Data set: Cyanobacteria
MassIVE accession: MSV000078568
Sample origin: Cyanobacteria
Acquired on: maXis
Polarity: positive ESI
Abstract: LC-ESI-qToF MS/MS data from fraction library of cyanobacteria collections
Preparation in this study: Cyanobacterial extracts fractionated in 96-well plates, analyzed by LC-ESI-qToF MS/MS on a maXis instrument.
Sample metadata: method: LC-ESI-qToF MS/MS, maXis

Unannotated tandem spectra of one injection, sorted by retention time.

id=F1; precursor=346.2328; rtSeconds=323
m/z (Th)  INTENSITY
107.0963  0.09
142.1282  0.06
169.0505  0.06
181.0184  0.10
181.0600  0.10
181.1163  0.07
186.0786  0.07
194.0911  0.07
207.1738  0.06
267.2866  0.06
269.1446  0.07
291.1309  0.08
305.2041  0.08
312.1736  0.07
314.9828  0.07
316.6816  0.07
318.1629  0.10
326.7047  0.07
327.6696  0.06
328.7261  0.07
339.1575  0.07
346.2342  1.00

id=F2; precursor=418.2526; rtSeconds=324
m/z (Th)  INTENSITY
141.0884  0.05
177.0504  0.05
199.0668  0.05
199.1455  0.05
213.1320  0.05
220.0921  0.05
248.0975  0.05
249.1480  0.05
255.0851  0.05
280.6981  0.05
309.1996  0.11
331.1560  0.11
332.1271  0.05
338.2673  0.05
348.1530  0.09
349.1667  0.09
357.1835  0.05
374.2286  0.06
376.2458  0.19
398.3175  0.05
411.2759  0.06
418.2577  1.00

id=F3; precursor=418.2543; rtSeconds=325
m/z (Th)  INTENSITY
97.1036  0.01
107.0530  0.01
144.0877  0.01
156.1022  0.02
157.1011  0.02
195.9840  0.01
197.0331  0.01
212.2072  0.01
237.1714  0.01
248.1530  0.01
262.1491  0.01
281.1683  0.01
294.1407  0.01
314.2415  0.01
331.1570  0.02
349.1675  0.01
358.2374  0.02
360.7696  0.01
371.1414  0.01
376.2433  0.03
396.2543  0.01
418.2565  1.00

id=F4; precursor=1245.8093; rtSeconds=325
m/z (Th)  INTENSITY
239.0942  0.02
264.1587  0.02
296.7750  0.02
418.2529  0.03
501.3279  0.03
530.1778  0.02
539.3326  0.02
549.5265  0.03
619.3678  0.02
632.1593  0.02
633.5914  0.02
634.4044  1.00
635.4057  0.38
636.4111  0.15
637.3661  0.06
638.3759  0.03
642.2128  0.02

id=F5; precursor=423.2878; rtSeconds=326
m/z (Th)  INTENSITY
171.1169  0.07
189.1594  0.07
204.0288  0.07
211.0683  0.08
211.0943  0.11
226.0495  0.07
229.2900  0.07
235.8188  0.06
251.0999  0.07
277.1448  0.08
285.1947  0.07
310.1165  0.09
338.1980  0.07
346.2365  0.49
347.2348  0.12
376.2446  0.50
377.2518  0.09
419.2625  0.10
420.2628  0.59
421.2260  0.10
421.2654  0.17
423.2906  1.00

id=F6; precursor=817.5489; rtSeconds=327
m/z (Th)  INTENSITY
376.2454  0.04
418.2565  1.00
419.2589  0.43
420.2628  0.13
421.2625  0.02
422.2882  0.37
423.2908  0.14

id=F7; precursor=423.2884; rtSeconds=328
m/z (Th)  INTENSITY
159.8652  0.05
160.0792  0.06
165.0557  0.05
184.2021  0.05
218.2008  0.06
251.1822  0.05
295.0775  0.05
315.1741  0.05
331.1551  0.05
346.2369  0.19
347.2410  0.09
360.2527  0.08
361.3151  0.05
369.1433  0.05
376.2444  0.28
377.2509  0.12
396.2814  0.05
407.3091  0.07
420.2621  0.37
421.2206  0.06
421.2658  0.15
423.2908  1.00

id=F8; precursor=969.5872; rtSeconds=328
m/z (Th)  INTENSITY
229.0750  0.16
251.0950  0.45
252.0987  0.16
269.1040  0.16
291.1288  0.31
309.1441  0.19
331.1571  0.63
332.1646  0.26
333.1627  0.17
347.1532  0.15
349.1682  1.00
350.1745  0.21
353.1594  0.19
365.1635  0.16
367.1792  0.48
463.2333  0.15
503.2639  0.16
515.2592  0.19
543.3007  0.23
641.3658  0.25
657.3568  0.15
665.3920  0.19

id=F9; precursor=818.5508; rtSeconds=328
m/z (Th)  INTENSITY
358.2334  0.03
376.2442  0.09
418.2574  1.00
419.2606  0.64
420.2617  0.21
421.2626  0.04
422.2885  0.63
423.2901  0.15
424.2933  0.05
427.2744  0.03

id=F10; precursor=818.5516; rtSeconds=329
m/z (Th)  INTENSITY
376.2440  0.04
418.2572  1.00
419.2598  0.71
420.2628  0.25
421.2679  0.06
422.2893  0.73
423.2902  0.16
424.2946  0.03

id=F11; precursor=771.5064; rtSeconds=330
m/z (Th)  INTENSITY
197.7663  0.02
212.1989  0.02
296.1281  0.02
335.1562  0.02
373.1902  0.03
373.2389  0.02
374.2373  0.06
375.2288  0.04
376.2449  0.71
377.0271  0.02
377.2485  0.20
378.2575  0.04
379.2375  0.02
390.2368  0.04
415.2550  0.06
417.7695  0.04
418.2575  1.00
419.2597  0.24
420.2637  0.03
422.2888  0.06
423.2798  0.03
619.1569  0.02

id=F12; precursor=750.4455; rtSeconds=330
m/z (Th)  INTENSITY
175.1124  0.04
212.2024  0.03
216.1209  0.04
217.1232  0.04
230.0022  0.03
337.1698  0.06
347.2518  0.03
354.2523  0.05
355.1901  0.08
358.2064  0.04
358.2411  0.05
360.2507  0.04
363.7026  0.03
378.2623  0.04
394.2302  0.03
396.2738  0.17
397.2771  0.09
418.2572  1.00
418.3193  0.04
419.2631  0.24
420.2646  0.09
422.2833  0.10

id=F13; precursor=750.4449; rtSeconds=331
m/z (Th)  INTENSITY
95.0901  0.04
229.0760  0.07
238.1075  0.04
269.1139  0.06
314.2438  0.07
315.1322  0.04
337.1811  0.05
354.2713  0.04
355.1905  0.06
358.2383  0.06
381.1473  0.05
396.2758  0.18
397.2705  0.06
410.8847  0.04
413.2564  0.04
418.0407  0.04
418.1953  0.04
418.2573  1.00
419.2573  0.19
420.2555  0.06
422.2894  0.12
521.3155  0.04

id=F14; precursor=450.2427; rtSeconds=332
m/z (Th)  INTENSITY
140.0713  0.06
149.1294  0.06
151.0320  0.07
194.1633  0.06
194.7740  0.06
221.0914  0.05
240.0896  0.05
259.1300  0.06
269.1545  0.06
293.2166  0.06
317.1981  0.06
322.2418  0.06
343.0284  0.07
390.2187  0.06
404.2360  0.12
405.2276  0.06
409.2210  0.07
420.2003  0.06
431.2846  0.07
434.1165  0.05
448.2216  0.07
450.2451  1.00

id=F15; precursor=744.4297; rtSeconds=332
m/z (Th)  INTENSITY
346.2352  0.71
347.2466  0.16
348.2237  0.15
358.2377  0.15
361.7763  0.11
376.2448  0.12
390.2288  0.22
391.2296  0.24
392.2403  0.10
408.2516  0.18
418.2578  1.00
419.2618  0.59
420.2584  0.27
422.2880  0.45
434.2208  0.12
434.2521  0.10
439.2173  0.14
531.2650  0.11
586.3412  0.10
646.3676  0.18
726.4219  0.22
744.4330  0.11

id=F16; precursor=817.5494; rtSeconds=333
m/z (Th)  INTENSITY
376.2450  0.04
377.2442  0.05
418.2573  1.00
419.2598  0.47
420.2625  0.07
421.2604  0.04
422.2885  0.74
423.2914  0.20
424.2906  0.04

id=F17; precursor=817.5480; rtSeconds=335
m/z (Th)  INTENSITY
152.0356  0.02
299.9688  0.02
376.2444  0.08
378.2557  0.03
418.2564  1.00
418.3342  0.03
419.2581  0.33
420.2607  0.12
421.2623  0.02
421.9735  0.03
422.2857  0.60
423.2914  0.13
424.2851  0.03

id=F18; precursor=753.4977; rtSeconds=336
m/z (Th)  INTENSITY
135.1678  0.04
138.0899  0.07
139.0951  0.04
156.1021  0.06
213.0474  0.03
216.1250  0.07
245.1113  0.04
256.0150  0.04
289.1911  0.04
314.2514  0.06
358.2329  0.95
359.2399  0.21
360.2378  0.04
376.2448  0.04
396.2724  0.04
397.2786  0.05
404.2410  0.09
418.1456  0.04
418.2550  1.00
419.2594  0.22
420.2635  0.07
422.2855  0.11

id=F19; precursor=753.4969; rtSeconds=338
m/z (Th)  INTENSITY
358.2354  0.85
359.2368  0.13
376.2454  0.03
396.2767  0.02
418.0607  0.02
418.2557  1.00
419.2596  0.31
420.2644  0.04
422.2864  0.06
423.3016  0.02

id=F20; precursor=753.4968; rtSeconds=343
m/z (Th)  INTENSITY
256.1300  0.04
278.9167  0.04
283.2180  0.04
301.9269  0.05
354.2740  0.04
358.2344  0.32
359.2392  0.11
360.1311  0.04
360.2494  0.16
361.2525  0.08
376.2499  0.04
417.2267  0.05
418.2555  1.00
419.1302  0.04
419.2564  0.18
420.2734  0.05
421.2697  0.05
422.2899  0.08
451.4296  0.04
466.9586  0.04
505.8975  0.04
691.3760  0.04

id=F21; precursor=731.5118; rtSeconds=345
m/z (Th)  INTENSITY
185.7908  0.07
206.1178  0.10
212.1962  0.07
264.1523  0.06
286.7528  0.07
333.2088  0.05
336.2454  0.15
345.2103  0.06
358.2356  0.09
376.2487  0.07
381.7068  0.06
392.2414  0.06
403.3143  0.06
405.1471  0.06
418.2574  1.00
419.2593  0.35
420.2441  0.07
422.2808  0.12
585.3090  0.05
586.8124  0.06
661.4261  0.07
729.4152  0.05

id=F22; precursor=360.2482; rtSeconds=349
m/z (Th)  INTENSITY
107.0718  0.06
147.1142  0.06
159.1262  0.07
167.0820  0.06
185.1108  0.06
189.1213  0.06
191.0704  0.10
191.1040  0.06
192.0725  0.08
213.0771  0.06
214.1284  0.09
219.1043  0.07
231.1001  0.12
232.1015  0.13
271.1406  0.06
307.1410  0.07
320.9042  0.07
326.0256  0.07
340.2234  0.06
357.2041  0.06
358.2358  0.43
360.2507  1.00

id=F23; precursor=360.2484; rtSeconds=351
m/z (Th)  INTENSITY
123.1175  0.04
134.8280  0.04
142.1233  0.04
161.0953  0.04
165.1013  0.05
168.0994  0.04
169.0556  0.04
185.0481  0.04
197.1281  0.04
213.1226  0.04
214.1279  0.05
220.1037  0.04
231.0947  0.08
232.1000  0.07
235.1191  0.04
253.0810  0.04
291.1254  0.04
298.2100  0.04
330.0878  0.04
341.2315  0.04
358.2357  0.40
360.2510  1.00

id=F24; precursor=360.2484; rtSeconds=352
m/z (Th)  INTENSITY
52.0006  0.05
117.0695  0.05
119.1243  0.05
142.0783  0.12
147.1187  0.06
148.1175  0.07
162.0619  0.05
177.0252  0.05
178.9956  0.05
191.0687  0.05
204.1595  0.05
213.0855  0.06
229.0488  0.06
232.1038  0.06
263.2053  0.05
267.1238  0.05
279.2293  0.05
286.1162  0.05
329.9072  0.07
358.0078  0.05
358.2344  0.37
360.2505  1.00

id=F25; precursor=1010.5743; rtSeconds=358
m/z (Th)  INTENSITY
201.1307  0.07
211.0971  0.09
288.1772  0.07
325.6588  0.08
389.0764  0.07
418.2574  0.68
419.2571  0.49
420.0208  0.07
427.2186  0.07
479.9732  0.07
584.3083  0.07
597.2919  0.13
615.3138  1.00
616.3185  0.58
617.3179  0.20
618.3885  0.07
619.3433  0.15
651.3808  0.07
667.3986  0.08
675.2891  0.07
714.0002  0.08
891.6165  0.07

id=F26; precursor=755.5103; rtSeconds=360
m/z (Th)  INTENSITY
145.1912  0.09
204.0513  0.07
227.9625  0.07
231.8617  0.06
353.2630  0.07
358.2333  0.37
358.2787  0.10
360.2480  0.17
361.1893  0.08
362.2379  0.08
376.2543  0.07
379.0049  0.07
418.2552  1.00
419.2588  0.37
420.2604  0.07
420.2920  0.07
421.2187  0.07
421.2529  0.07
422.2903  0.10
504.9486  0.07
553.7758  0.07
751.4521  0.07

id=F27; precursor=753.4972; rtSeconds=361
m/z (Th)  INTENSITY
109.0973  0.10
124.9818  0.10
176.0307  0.07
186.1843  0.09
236.1364  0.08
306.0981  0.09
333.1722  0.10
358.2327  0.20
359.2355  0.08
359.3683  0.07
360.2484  0.19
362.2075  0.07
377.1355  0.09
404.9265  0.07
418.2556  1.00
419.2589  0.28
421.2693  0.07
423.3104  0.07
497.2094  0.07
596.3295  0.08
639.3708  0.07
645.1667  0.07

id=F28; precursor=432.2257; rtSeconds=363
m/z (Th)  INTENSITY
79.8868  0.04
87.9249  0.04
127.0400  0.04
156.1052  0.05
201.0577  0.04
226.9576  0.04
241.0965  0.05
246.9824  0.05
265.2184  0.04
292.1241  0.04
296.8994  0.05
306.0052  0.04
316.6779  0.05
317.2130  0.07
331.1239  0.05
333.1625  0.05
333.2097  0.06
346.2105  0.05
373.1237  0.05
384.0837  0.04
403.2195  0.05
432.2279  1.00

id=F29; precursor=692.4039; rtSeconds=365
m/z (Th)  INTENSITY
114.0579  0.07
155.0692  0.09
212.2032  0.20
224.1614  0.07
246.1081  0.08
250.1043  0.08
330.9028  0.07
354.2428  0.08
356.2256  0.08
357.2014  0.17
358.2347  0.07
360.1823  0.10
377.2079  0.10
378.1883  0.11
379.1826  0.12
380.1991  0.08
518.3302  0.08
529.2354  0.07
632.3906  1.00
633.3917  0.52
634.3936  0.24
692.4121  0.27

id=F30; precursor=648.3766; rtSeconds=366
m/z (Th)  INTENSITY
75.0072  0.08
143.0861  0.09
181.0600  0.08
207.1251  0.08
224.1642  0.20
261.0977  0.08
277.2075  0.09
280.1223  0.14
285.1037  0.07
313.2612  0.08
317.2192  0.12
335.2237  0.11
349.2532  0.07
358.2394  0.10
364.1768  0.07
394.1838  0.63
395.1855  0.15
417.2107  0.07
419.2541  0.08
474.1518  0.10
521.2743  0.08
648.3805  1.00

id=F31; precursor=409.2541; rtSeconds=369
m/z (Th)  INTENSITY
141.0244  0.01
156.0401  0.01
202.0715  0.01
210.1782  0.01
226.9569  0.01
250.0314  0.01
265.8403  0.01
281.1307  0.01
288.1363  0.01
308.3624  0.01
318.2160  0.01
333.2814  0.01
341.1628  0.01
348.6915  0.01
366.9315  0.01
378.2190  0.03
397.2454  0.01
406.2909  0.27
407.1526  0.01
407.2396  0.01
407.2952  0.13
409.2559  1.00

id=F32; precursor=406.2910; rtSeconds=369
m/z (Th)  INTENSITY
95.0861  0.03
171.0984  0.05
199.0639  0.02
229.0697  0.02
238.0765  0.03
239.1680  0.02
261.1040  0.03
273.8835  0.03
285.2917  0.02
294.2021  0.02
316.8292  0.03
318.3012  0.02
327.3740  0.02
328.0983  0.03
336.6838  0.03
343.1829  0.02
365.2302  0.02
369.1653  0.02
387.1800  0.02
388.8130  0.03
389.1859  0.03
406.2936  1.00

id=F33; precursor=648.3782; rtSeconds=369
m/z (Th)  INTENSITY
83.1136  0.09
112.0379  0.09
135.0846  0.10
137.0581  0.12
175.1129  0.09
210.7962  0.10
224.1647  0.23
267.1042  0.09
280.1069  0.24
334.1722  0.10
339.1976  0.09
374.2674  0.11
390.2193  0.14
392.2564  0.12
394.0188  0.10
394.1840  0.40
395.1880  0.21
435.0621  0.09
443.7109  0.09
521.2867  0.12
584.3076  0.09
648.3816  1.00

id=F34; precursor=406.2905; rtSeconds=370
m/z (Th)  INTENSITY
118.0275  0.01
156.1096  0.01
161.1003  0.01
171.0750  0.01
171.1001  0.01
183.0606  0.01
200.0837  0.01
213.1783  0.01
220.1243  0.01
245.1021  0.01
247.1067  0.01
259.0079  0.01
266.0706  0.01
278.2057  0.01
293.1478  0.01
308.8938  0.01
317.1480  0.01
323.1745  0.01
359.0401  0.01
378.2203  0.01
402.9944  0.01
406.2930  1.00

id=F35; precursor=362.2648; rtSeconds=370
m/z (Th)  INTENSITY
100.0779  0.02
121.0567  0.02
165.0118  0.02
175.0760  0.02
190.0965  0.02
203.0573  0.02
211.0592  0.02
211.2212  0.02
232.1012  0.02
234.1434  0.02
239.9640  0.02
245.0958  0.02
245.1239  0.02
289.1913  0.02
291.1204  0.02
297.7838  0.02
301.2216  0.02
302.2069  0.02
323.0415  0.02
356.3936  0.02
360.2305  0.04
362.2675  1.00

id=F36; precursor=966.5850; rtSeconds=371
m/z (Th)  INTENSITY
197.1448  0.07
201.2490  0.07
204.0598  0.07
373.2570  0.06
374.2656  0.63
375.2654  0.35
376.2742  0.09
393.1776  0.09
401.1863  0.06
403.1782  0.06
406.3055  0.07
597.2955  0.23
598.3011  0.12
614.2616  0.09
615.3143  1.00
616.3137  0.28
617.3250  0.15
619.3658  0.09
632.3716  0.06
648.3911  0.06
669.2860  0.07
966.5967  0.10

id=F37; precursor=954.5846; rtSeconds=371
m/z (Th)  INTENSITY
152.8147  0.08
346.7057  0.06
362.2636  0.58
363.2689  0.19
393.1884  0.09
507.0394  0.07
511.7203  0.06
584.2257  0.06
591.2079  0.07
597.2996  0.24
598.3093  0.07
602.3834  0.09
603.3835  0.06
614.4293  0.07
615.3104  1.00
616.3164  0.41
617.3166  0.32
618.3265  0.08
626.2925  0.06
683.3601  0.07
727.9801  0.06
954.5922  0.12

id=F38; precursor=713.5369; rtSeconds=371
m/z (Th)  INTENSITY
105.0769  0.03
173.1011  0.02
181.0223  0.03
197.9897  0.02
212.2000  0.03
256.1139  0.02
289.1168  0.02
360.2517  0.03
362.2661  0.55
363.2701  0.15
364.2701  0.08
365.1586  0.02
371.1617  0.02
372.1580  0.02
374.2669  1.00
374.3538  0.02
375.2690  0.33
375.3198  0.02
376.2732  0.04
657.4389  0.02
713.5473  0.08

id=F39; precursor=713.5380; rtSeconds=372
m/z (Th)  INTENSITY
149.0954  0.02
179.0809  0.02
182.8374  0.02
215.0542  0.02
324.0551  0.02
362.2664  0.78
363.2681  0.19
364.2742  0.04
374.2669  1.00
375.1610  0.02
375.2677  0.32
376.2724  0.05
377.2741  0.03
410.2231  0.02
432.2274  0.02
574.3340  0.02
587.2805  0.02
713.5431  0.06

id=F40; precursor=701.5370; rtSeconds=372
m/z (Th)  INTENSITY
167.1487  0.02
229.1181  0.03
271.2189  0.02
319.6914  0.02
331.0579  0.02
336.2789  0.02
360.2510  0.04
362.2661  1.00
363.2693  0.24
364.2731  0.03
374.2668  0.06
389.1627  0.02
406.2976  0.02
500.2014  0.02
503.1973  0.02
517.2649  0.03
522.6659  0.02
550.0356  0.02
701.5387  0.12

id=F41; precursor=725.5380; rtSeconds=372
m/z (Th)  INTENSITY
142.1140  0.04
144.1021  0.03
154.9531  0.04
175.0288  0.03
177.1418  0.04
211.0161  0.04
333.1690  0.04
340.1993  0.04
360.2408  0.05
362.2632  0.11
363.2726  0.06
374.2659  1.00
374.3503  0.05
375.2135  0.04
375.2708  0.39
379.2378  0.06
392.2825  0.11
405.1313  0.04
432.2309  0.04
433.2543  0.03
657.3580  0.04
725.5462  0.10

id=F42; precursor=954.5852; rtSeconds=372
m/z (Th)  INTENSITY
283.9924  0.05
306.2900  0.07
362.2670  0.48
362.3216  0.05
362.3784  0.06
363.2751  0.08
364.2719  0.05
369.1886  0.06
392.2156  0.05
393.1837  0.11
394.1851  0.10
432.2241  0.06
488.2368  0.05
499.5606  0.05
597.3077  0.05
615.3125  1.00
616.3152  0.38
617.3248  0.14
619.0270  0.05
678.2143  0.06
724.2962  0.05
954.5953  0.12

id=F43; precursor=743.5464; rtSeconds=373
m/z (Th)  INTENSITY
159.0938  0.07
318.1488  0.06
335.1155  0.06
358.2376  0.07
360.2551  0.07
362.2654  0.35
363.2688  0.08
364.2640  0.06
374.2659  1.00
375.2678  0.18
376.2736  0.07
390.2422  0.07
392.2753  0.39
393.2776  0.14
394.2878  0.07
394.3256  0.08
406.2931  0.49
407.2947  0.22
585.8295  0.06
612.3448  0.07
617.4334  0.06
686.8723  0.07

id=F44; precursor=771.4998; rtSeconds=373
m/z (Th)  INTENSITY
362.2665  0.26
363.2693  0.09
374.2715  0.05
406.2884  0.04
432.2271  1.00
433.2302  0.36
434.2272  0.40
435.2321  0.09
436.2271  0.02

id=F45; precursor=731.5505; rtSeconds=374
m/z (Th)  INTENSITY
136.0325  0.07
212.2016  0.07
234.1831  0.07
319.8941  0.06
320.2181  0.06
354.2664  0.06
360.2514  0.16
362.2648  1.00
363.2685  0.30
378.2678  0.12
390.2665  0.06
392.2772  0.61
394.3298  0.12
395.3347  0.08
400.1785  0.06
432.2310  0.07
434.2299  0.12
489.2705  0.06
530.8930  0.06
567.2577  0.06
657.2351  0.07
731.5499  0.15

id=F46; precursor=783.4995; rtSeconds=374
m/z (Th)  INTENSITY
224.1658  0.02
227.0769  0.02
362.2644  0.02
364.2768  0.02
374.2662  0.22
375.2684  0.12
376.2858  0.02
378.1895  0.02
378.2650  0.07
392.2755  0.04
398.1385  0.02
398.2386  0.02
432.2263  1.00
433.2282  0.40
434.2242  0.33
435.2282  0.10
448.1961  0.03
466.2233  0.02
519.2991  0.03
581.1894  0.03
706.2133  0.02
779.4510  0.03

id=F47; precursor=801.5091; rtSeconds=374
m/z (Th)  INTENSITY
212.1973  0.04
302.1447  0.04
306.3525  0.02
315.9406  0.02
323.1061  0.03
328.9858  0.02
360.2494  0.07
362.2761  0.02
391.1636  0.02
392.2799  0.17
396.2489  0.04
431.2718  0.04
432.2272  1.00
432.3140  0.03
433.2295  0.31
434.2254  0.49
434.3134  0.02
435.2260  0.15
436.2347  0.03
453.3292  0.02
464.3085  0.03
465.3083  0.02

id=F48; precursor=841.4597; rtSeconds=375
m/z (Th)  INTENSITY
432.2286  1.00
433.2314  0.27
434.2246  0.31
435.2292  0.07

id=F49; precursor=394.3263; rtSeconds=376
m/z (Th)  INTENSITY
62.0150  0.08
110.0457  0.06
111.1215  0.08
153.0537  0.07
158.1160  0.11
198.1164  0.07
216.1251  0.20
319.1889  0.06
321.0602  0.07
329.1709  0.07
334.1514  0.08
336.2583  0.16
345.2335  0.07
347.1815  0.09
349.0272  0.07
360.2502  0.17
361.2460  0.10
369.1244  0.08
371.1731  0.07
391.7003  0.08
392.2800  0.56
394.3289  1.00

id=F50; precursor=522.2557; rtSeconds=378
m/z (Th)  INTENSITY
99.0433  0.04
114.0526  0.04
133.0635  0.04
148.9131  0.07
152.1046  0.04
165.0529  0.04
171.1142  0.05
176.1075  0.05
177.0910  0.08
182.9047  0.04
225.0869  0.04
225.1167  0.05
280.1848  0.07
360.2565  0.04
364.1805  0.04
376.2050  0.10
426.2602  0.07
458.0298  0.04
464.2333  0.04
486.2870  0.42
487.2855  0.06
522.2600  1.00

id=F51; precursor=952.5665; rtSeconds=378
m/z (Th)  INTENSITY
269.0793  0.05
335.6952  0.05
346.1764  0.05
355.1377  0.06
356.1423  0.05
360.2500  0.36
361.2554  0.19
362.2642  0.05
374.2565  0.05
393.1927  0.07
468.4956  0.04
481.5879  0.06
566.0688  0.05
597.3060  0.17
598.3038  0.13
615.3136  1.00
616.3174  0.33
617.3237  0.13
619.3538  0.06
752.1679  0.05
877.4505  0.05
952.5718  0.11

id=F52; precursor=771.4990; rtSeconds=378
m/z (Th)  INTENSITY
241.0645  0.02
360.2504  0.68
361.2550  0.21
362.2629  0.08
396.2465  0.02
432.2282  1.00
433.2310  0.31
434.2264  0.40
435.2295  0.09
436.2636  0.05

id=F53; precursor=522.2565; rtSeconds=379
m/z (Th)  INTENSITY
99.0447  0.05
105.0687  0.05
140.1066  0.10
163.1199  0.05
195.1027  0.08
233.0967  0.04
247.0752  0.04
357.2418  0.38
357.7433  0.04
360.2459  0.09
375.9302  0.05
376.2136  0.13
377.2157  0.04
378.2096  0.04
394.2186  0.12
402.1634  0.05
485.2893  0.04
486.2819  0.30
487.2872  0.11
488.2852  0.05
502.2503  0.04
522.2584  1.00

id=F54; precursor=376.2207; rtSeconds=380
m/z (Th)  INTENSITY
140.0407  0.07
140.1059  0.34
151.1150  0.06
158.1181  0.12
190.2065  0.06
197.0707  0.06
233.1059  0.06
251.0840  0.09
276.9227  0.07
300.1279  0.07
324.1447  0.06
333.1800  0.09
338.2702  0.09
342.1369  0.07
355.3352  0.07
357.2401  0.75
357.7101  0.06
357.7421  0.21
358.2461  0.11
358.7542  0.07
374.2658  0.16
376.2207  1.00

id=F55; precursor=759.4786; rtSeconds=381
m/z (Th)  INTENSITY
197.0137  0.07
211.0939  0.11
330.0737  0.08
354.2667  0.07
360.2497  1.00
361.2549  0.23
376.2180  0.74
377.2139  0.41
378.2212  0.08
394.2274  0.33
395.2287  0.13
418.2578  0.09
419.2346  0.07
420.2660  0.08
422.2244  0.19
422.2828  0.12
423.2332  0.12
440.2313  0.25
442.2661  0.07
543.1069  0.08
697.5311  0.09
759.4741  0.31

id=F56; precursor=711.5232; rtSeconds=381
m/z (Th)  INTENSITY
160.0941  0.05
212.1597  0.05
246.0756  0.05
262.9666  0.05
335.2978  0.05
340.2802  0.05
351.3730  0.05
354.2659  0.07
360.2508  0.70
361.2550  0.13
362.2552  0.07
372.2752  0.09
374.2655  0.79
375.2717  0.15
376.2240  1.00
377.2285  0.21
378.2240  0.11
378.2639  0.09
478.2435  0.06
514.6699  0.05
555.3561  0.05
711.5175  0.09

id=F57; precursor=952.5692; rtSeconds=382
m/z (Th)  INTENSITY
360.2516  1.00
361.2545  0.20
362.2593  0.04
597.3005  0.07
598.2995  0.03
615.3130  0.37
616.3174  0.13
617.3214  0.06

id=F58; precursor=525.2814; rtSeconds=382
m/z (Th)  INTENSITY
99.0474  0.19
133.0645  0.11
140.1045  0.08
161.0958  0.07
171.0816  0.09
182.1601  0.07
212.2083  0.06
227.0930  0.18
299.2057  0.15
307.1561  0.10
335.1866  0.12
357.2454  0.31
357.7512  0.16
357.8690  0.07
360.2468  0.10
376.2130  0.11
377.2150  0.08
409.2428  0.08
486.2820  0.10
522.2609  0.21
523.2586  0.20
525.2861  1.00

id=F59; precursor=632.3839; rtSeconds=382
m/z (Th)  INTENSITY
115.0412  0.08
152.0729  0.08
224.1614  0.07
225.1665  0.07
237.0760  0.18
277.1921  0.12
282.1577  0.06
293.1352  0.06
360.2511  1.00
361.2567  0.19
362.2637  0.11
364.1733  0.15
365.1852  0.08
383.2296  0.06
391.2610  0.06
437.2247  0.06
474.8637  0.06
483.4161  0.06
566.1880  0.06
575.8862  0.07
615.3934  0.07
632.3893  0.90

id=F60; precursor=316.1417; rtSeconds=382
m/z (Th)  INTENSITY
148.1250  0.09
155.0036  0.12
156.0647  0.09
159.0769  0.10
173.0990  0.14
185.0648  0.09
187.0848  0.10
197.0894  0.09
199.0138  0.09
209.0808  0.10
212.2702  0.10
228.1103  0.09
229.1185  0.11
233.1048  0.10
242.1039  0.18
270.0928  0.14
291.1276  1.00
292.1297  0.21
300.1297  0.22
307.1389  0.49
307.1759  0.09
316.1392  0.23

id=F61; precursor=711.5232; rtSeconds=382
m/z (Th)  INTENSITY
119.0898  0.07
212.2093  0.06
218.1214  0.06
226.0887  0.05
245.8387  0.06
290.8055  0.05
304.2006  0.05
308.2513  0.05
334.2057  0.05
336.6847  0.05
360.2512  0.73
361.2530  0.23
374.2688  1.00
375.1860  0.06
375.2693  0.28
376.2259  0.58
377.2270  0.21
378.2423  0.08
378.2623  0.08
441.2794  0.06
675.3416  0.05
711.5205  0.07

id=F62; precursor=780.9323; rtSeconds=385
m/z (Th)  INTENSITY
201.1220  0.16
213.1285  0.24
214.1288  0.15
338.2680  0.39
360.2490  0.32
376.2159  0.18
446.2432  0.27
459.7546  0.21
465.1924  0.17
475.7679  1.00
476.2703  0.36
476.7704  0.31
484.7716  0.60
485.2780  0.22
576.3224  0.16
577.3412  0.15
581.2455  0.26
603.2935  0.15
612.3260  0.16
613.2690  0.31
779.4255  0.15
780.9335  0.23

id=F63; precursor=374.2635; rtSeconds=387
m/z (Th)  INTENSITY
133.0679  0.12
135.0939  0.10
136.0580  0.11
143.0432  0.10
163.1176  0.10
169.1255  0.10
173.0081  0.10
179.1447  0.10
191.0858  0.12
220.1121  0.12
242.1075  0.11
249.1157  0.12
282.1165  0.10
291.1278  0.53
293.1380  0.10
299.1148  0.12
307.1374  0.30
316.1442  0.48
325.1551  0.12
333.1943  0.11
372.2197  0.21
374.2663  1.00
